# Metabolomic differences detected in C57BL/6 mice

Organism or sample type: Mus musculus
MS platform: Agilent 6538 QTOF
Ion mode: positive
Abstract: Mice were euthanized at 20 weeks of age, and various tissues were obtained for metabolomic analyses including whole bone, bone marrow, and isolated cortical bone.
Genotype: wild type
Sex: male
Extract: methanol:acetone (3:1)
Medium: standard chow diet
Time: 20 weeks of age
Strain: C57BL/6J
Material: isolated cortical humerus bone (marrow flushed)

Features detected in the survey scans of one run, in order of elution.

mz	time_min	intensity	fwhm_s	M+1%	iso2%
139.910	3.96	2.5e3	18	-	-
226.948	3.96	2.3e3	10	-	-
228.155	3.96	2.0e3	11	-	-
632.869	3.96	1.7e3	11	-	-
464.720	3.96	1.5e3	8	-	-
458.771	3.96	1.5e3	10	-	-
460.770	3.96	1.4e3	12	-	-
429.970	3.96	1.4e3	12	-	-
686.652	3.96	1.4e3	11	-	-
560.711	3.96	1.3e3	8	-	-
452.824	3.96	1.3e3	5	-	-
272.178	3.98	6.7e3	10	-	-
358.044	3.98	5.4e3	10	-	-
242.922	3.98	5.3e3	10	-	-
210.013	3.98	5.0e3	11	-	-
653.330	3.98	4.6e3	11	38	-
193.120	3.98	4.2e3	10	-	-
288.150	3.98	2.5e3	7	-	-
178.140	3.98	2.4e3	19	-	-
655.349	3.98	2.3e3	11	-	-
217.103	3.98	1.8e3	5	-	-
586.716	3.98	1.5e3	11	-	-
374.813	3.98	1.4e3	10	-	-
376.808	3.98	1.4e3	12	-	-
422.739	3.98	1.4e3	10	-	-
453.164	3.98	1.3e3	7	-	-
610.352	4.00	9.3e3	11	60	-
626.829	4.00	7.5e3	10	60	-
326.097	4.00	7.2e3	11	-	-
669.302	4.00	7.1e3	12	-	-
290.096	4.00	6.1e3	12	-	-
166.128	4.00	3.6e3	27	-	-
292.208	4.00	3.0e3	20	-	-
158.092	4.00	2.2e3	10	-	-
289.155	4.00	1.6e3	11	-	-
608.369	4.03	6.5e3	11	-	-
327.877	4.03	5.6e3	4	-	-
306.072	4.03	4.3e3	15	-	-
130.155	4.03	3.7e3	78	-	-
396.966	4.03	2.3e3	16	-	-
